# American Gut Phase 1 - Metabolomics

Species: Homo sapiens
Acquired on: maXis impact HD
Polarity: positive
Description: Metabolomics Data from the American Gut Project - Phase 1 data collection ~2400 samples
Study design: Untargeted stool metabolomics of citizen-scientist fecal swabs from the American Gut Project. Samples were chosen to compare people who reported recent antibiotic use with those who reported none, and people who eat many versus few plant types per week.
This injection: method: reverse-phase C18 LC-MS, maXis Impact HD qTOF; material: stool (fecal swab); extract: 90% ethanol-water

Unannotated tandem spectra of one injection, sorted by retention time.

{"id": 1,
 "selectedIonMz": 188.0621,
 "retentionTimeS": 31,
 "peak_list": [[181.954,100],[171.060,95],[128.954,85],[177.973,57],[74.950,54],[116.069,49],[136.954,46],[167.058,43],[134.013,39],[119.949,38],[181.040,34],[153.947,33],[117.945,31],[163.909,30]]}

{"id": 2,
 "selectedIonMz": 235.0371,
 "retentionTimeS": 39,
 "peak_list": [[207.053,100],[225.065,23],[189.043,20],[181.042,15],[208.055,14],[143.002,14],[163.032,12],[213.926,7],[119.084,7],[141.996,7],[212.928,7],[213.876,6],[216.948,6],[233.110,6],[212.946,5],[143.033,5],[226.055,5],[100.992,4]]}

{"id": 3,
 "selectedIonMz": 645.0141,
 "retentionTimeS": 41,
 "peak_list": [[645.015,100],[351.970,78],[260.923,76],[482.079,67],[195.076,61],[532.241,54],[622.422,54],[281.034,50],[359.254,50],[288.931,46],[622.041,46],[391.927,41],[425.032,35]]}

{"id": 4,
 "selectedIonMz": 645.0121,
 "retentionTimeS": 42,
 "peak_list": [[502.386,100],[417.012,97],[343.917,89],[434.935,89],[540.341,86],[475.441,80],[534.243,80],[531.172,66],[601.874,60],[484.705,57],[486.697,57],[442.075,51],[552.853,51]]}

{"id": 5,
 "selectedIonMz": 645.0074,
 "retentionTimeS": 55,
 "peak_list": [[364.371,100],[372.266,97],[213.022,94],[228.967,94],[602.532,82],[514.350,79],[441.190,76],[322.939,70],[452.938,64],[351.900,58],[267.042,55],[583.159,55]]}

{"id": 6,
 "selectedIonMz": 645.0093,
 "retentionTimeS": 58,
 "peak_list": [[645.016,100],[79.056,23],[248.060,20],[504.759,18],[406.906,18],[414.038,18],[469.880,18],[520.615,17],[297.031,16],[521.057,16],[519.791,15],[554.057,15],[610.254,15],[194.864,13],[416.768,12]]}

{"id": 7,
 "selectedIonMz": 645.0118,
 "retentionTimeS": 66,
 "peak_list": [[645.013,100],[622.018,43],[443.183,25],[551.610,24],[463.980,24],[311.189,22],[592.690,21],[372.926,19],[80.947,18],[167.838,17],[610.827,17],[241.009,16],[491.370,16],[512.409,16],[534.414,14],[535.988,14],[509.196,12],[553.947,12]]}

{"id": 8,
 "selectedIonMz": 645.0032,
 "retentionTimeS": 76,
 "peak_list": [[369.910,100],[642.953,86],[596.447,79],[452.860,76],[584.863,72],[558.002,66],[627.118,62],[241.032,59]]}

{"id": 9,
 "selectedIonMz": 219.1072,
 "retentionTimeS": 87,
 "peak_list": [[217.104,100],[219.106,65],[177.017,42],[151.098,27],[201.133,25],[183.071,21],[143.997,19],[193.133,19],[118.941,19],[131.004,19],[208.967,19],[167.051,17],[84.957,16],[209.027,14],[214.934,14]]}

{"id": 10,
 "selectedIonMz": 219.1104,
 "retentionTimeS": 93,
 "peak_list": [[217.105,100],[219.110,51],[212.954,28],[195.031,18],[179.919,15],[144.000,14],[159.999,13],[190.098,11],[172.951,11],[157.013,10],[131.000,9]]}

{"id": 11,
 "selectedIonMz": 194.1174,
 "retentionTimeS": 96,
 "peak_list": [[133.085,100],[89.058,90],[194.121,71],[136.041,32],[175.111,32],[170.969,30],[107.067,24],[151.093,23],[107.960,21],[135.044,20],[171.008,20],[118.923,16],[136.954,16],[177.015,14]]}

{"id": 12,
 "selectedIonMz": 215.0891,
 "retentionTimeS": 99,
 "peak_list": [[215.088,100],[164.003,44],[98.992,40],[163.982,39],[174.989,39],[160.924,33],[149.943,32],[181.120,30]]}

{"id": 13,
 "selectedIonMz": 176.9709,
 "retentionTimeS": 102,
 "peak_list": [[149.011,100],[119.042,80],[154.057,77],[150.975,73],[84.957,70],[91.053,55],[100.989,52],[83.018,45],[167.018,43]]}

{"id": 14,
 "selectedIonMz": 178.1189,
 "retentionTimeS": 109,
 "peak_list": [[178.122,100],[119.050,27],[91.053,6],[158.966,4],[125.001,3]]}

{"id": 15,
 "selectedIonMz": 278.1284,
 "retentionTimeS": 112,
 "peak_list": [[259.116,100],[278.132,48],[260.118,18],[231.928,12],[169.935,9],[178.080,8],[133.081,8],[259.984,7],[262.943,7],[123.078,7],[190.039,7],[122.067,7],[199.010,7],[190.930,6],[217.091,6],[274.969,6]]}

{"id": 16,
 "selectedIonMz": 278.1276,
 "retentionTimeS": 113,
 "peak_list": [[259.117,100],[278.129,38],[260.119,18],[177.007,7],[220.070,6],[135.001,6],[133.977,6],[209.018,6],[178.017,4],[261.226,4],[245.105,4],[250.892,4],[276.095,4],[158.927,4],[259.083,4],[123.077,4],[191.084,4],[242.137,3]]}

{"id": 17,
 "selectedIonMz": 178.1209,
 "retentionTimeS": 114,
 "peak_list": [[178.122,100],[119.049,26],[91.060,7],[154.906,4],[117.932,4]]}

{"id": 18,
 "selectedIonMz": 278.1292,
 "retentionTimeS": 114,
 "peak_list": [[259.115,100],[278.127,58],[260.120,23],[261.127,9],[213.923,8],[230.888,5],[246.780,5],[248.947,4],[125.922,4],[121.025,4],[250.919,4],[251.081,3],[255.026,3],[201.045,3]]}

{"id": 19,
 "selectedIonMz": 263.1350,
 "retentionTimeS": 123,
 "peak_list": [[261.130,100],[186.064,4],[208.143,3],[135.961,3],[167.072,3],[259.018,3],[226.106,2]]}

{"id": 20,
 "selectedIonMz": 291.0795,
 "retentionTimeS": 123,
 "peak_list": [[289.091,100],[291.082,42],[275.116,5],[233.070,4],[179.001,4],[221.070,4],[177.043,4],[263.110,4],[159.030,4],[181.032,4],[222.015,4],[289.178,4],[273.076,3],[152.065,3],[239.062,3],[248.129,3],[271.242,3],[233.177,3]]}

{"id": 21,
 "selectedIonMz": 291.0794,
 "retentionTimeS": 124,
 "peak_list": [[289.091,100],[291.079,50],[231.089,9],[248.033,7],[196.058,7],[177.040,6],[163.023,5],[151.029,5],[95.086,5],[226.145,5],[263.041,5],[266.103,5],[265.093,5],[245.966,4],[133.022,4],[264.034,4],[225.002,4],[188.990,3]]}

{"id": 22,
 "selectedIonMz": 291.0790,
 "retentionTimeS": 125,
 "peak_list": [[289.087,100],[291.082,52],[207.051,5],[231.084,5],[249.043,5],[289.130,5],[247.078,5],[265.096,5],[119.025,4],[289.039,3],[229.135,3],[203.066,3],[116.964,3],[232.059,3],[266.044,3],[274.102,3],[181.045,3],[203.091,3]]}

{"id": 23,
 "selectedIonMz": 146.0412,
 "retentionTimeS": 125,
 "peak_list": [[146.043,100],[113.034,22],[118.939,12],[111.993,10],[122.022,10],[122.041,8],[130.998,8],[130.026,7],[125.025,6]]}

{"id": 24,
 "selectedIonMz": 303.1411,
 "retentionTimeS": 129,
 "peak_list": [[303.139,100],[231.081,8],[165.021,6],[187.004,6],[293.070,6],[197.079,5],[239.037,5],[173.008,5],[227.201,4],[279.987,4],[285.183,4],[268.897,4],[275.897,4],[241.994,4],[274.098,4],[276.871,4]]}

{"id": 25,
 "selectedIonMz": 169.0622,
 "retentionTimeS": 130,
 "peak_list": [[160.057,100],[169.060,29],[145.033,9],[145.001,7],[125.036,6],[158.976,6],[151.093,6],[138.046,5],[139.051,4],[147.043,4]]}

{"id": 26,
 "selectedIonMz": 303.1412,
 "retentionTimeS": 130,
 "peak_list": [[303.139,100],[252.957,5],[115.028,4],[187.063,4],[132.100,4],[290.131,3],[228.051,3],[246.986,3],[212.922,3],[231.093,3],[258.095,3],[300.907,3],[201.087,3],[96.090,3],[297.030,3],[235.050,2],[255.090,2],[210.900,2]]}

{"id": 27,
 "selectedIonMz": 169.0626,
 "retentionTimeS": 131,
 "peak_list": [[160.058,100],[169.066,17],[125.036,6],[147.049,5],[162.005,5],[160.027,5],[100.990,3],[101.051,3],[165.990,3],[98.977,3],[145.006,3]]}

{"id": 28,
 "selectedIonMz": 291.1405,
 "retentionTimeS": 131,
 "peak_list": [[291.142,100],[259.117,34],[260.119,14],[173.048,4],[286.057,4],[289.195,4],[199.077,4],[207.089,4],[193.073,3],[274.990,3],[111.040,3],[177.092,3],[209.031,3],[214.911,3],[260.219,3],[267.052,3],[268.032,3],[274.958,3]]}

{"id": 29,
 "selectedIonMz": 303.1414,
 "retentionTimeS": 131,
 "peak_list": [[303.142,100],[206.119,4],[291.054,3],[219.001,3],[241.093,3],[209.047,3],[208.124,2],[255.016,2],[301.122,2],[186.891,2],[193.016,2],[222.079,2],[137.133,2],[215.056,2],[160.008,2],[121.098,2]]}

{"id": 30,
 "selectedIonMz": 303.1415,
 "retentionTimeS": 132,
 "peak_list": [[303.139,100],[273.089,10],[217.106,5],[285.208,5],[143.078,5],[81.068,4],[207.060,4],[218.993,4],[134.996,4],[223.086,4],[107.084,4],[296.008,4],[298.000,4],[263.090,4],[222.080,3],[255.019,3]]}
